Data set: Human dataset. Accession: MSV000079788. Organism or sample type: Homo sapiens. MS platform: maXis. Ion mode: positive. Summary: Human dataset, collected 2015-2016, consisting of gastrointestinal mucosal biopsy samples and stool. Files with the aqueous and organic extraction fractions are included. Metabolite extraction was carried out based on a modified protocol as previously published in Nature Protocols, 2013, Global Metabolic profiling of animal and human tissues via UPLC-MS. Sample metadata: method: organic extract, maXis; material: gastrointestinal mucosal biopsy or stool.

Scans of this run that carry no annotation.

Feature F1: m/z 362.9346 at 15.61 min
- high (33-100%): 158.966	361.151
- mid (8-33%): 153.178	177.012	179.070	209.048	226.960	237.849	294.178	360.205	361.387
- low (0-8%): 120.004	157.007	257.274	296.169	307.206	317.216	361.357

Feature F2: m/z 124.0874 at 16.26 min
- high (33-100%): 124.087
- mid (8-33%): 94.064	106.065	107.060	108.063
- low (0-8%): 67.958	109.051	109.076

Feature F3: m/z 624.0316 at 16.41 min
- high (33-100%): 622.029
- mid (8-33%): 540.005
- low (0-8%): 269.937	289.943	291.938	331.953	353.952	393.971	395.964	413.976	415.972	455.988	475.992	477.989	541.007	558.016	559.020	624.033

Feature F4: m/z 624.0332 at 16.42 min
- high (33-100%): 622.029
- mid (8-33%): 540.005
- low (0-8%): 269.935	289.941	291.936	331.952	351.960	353.956	393.969	413.975	415.972	455.988	475.992	477.988	541.008	558.016	559.017	624.032

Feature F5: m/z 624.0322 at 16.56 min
- high (33-100%): 622.029
- mid (8-33%): 540.005
- low (0-8%): 289.942	331.952	351.959	393.970	413.977	415.970	455.985	475.991	477.987	541.006	558.015	624.031

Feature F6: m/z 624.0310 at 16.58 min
- high (33-100%): 622.029
- mid (8-33%): 540.005
- low (0-8%): 289.943	331.952	351.959	393.969	413.976	415.972	455.986	475.993	477.988	541.007	558.015	624.031

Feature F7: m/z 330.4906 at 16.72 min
- high (33-100%): 190.871	201.864	202.871	208.882	226.892	236.875	246.859	282.883
- mid (8-33%): 156.887	172.862	173.865	174.899	180.886	200.864	218.861	219.899	253.882	254.886

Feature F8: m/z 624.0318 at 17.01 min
- high (33-100%): 622.029
- mid (8-33%): 540.004
- low (0-8%): 289.942	331.952	351.958	393.968	413.975	415.970	455.986	475.991	477.988	541.005	558.014	624.030
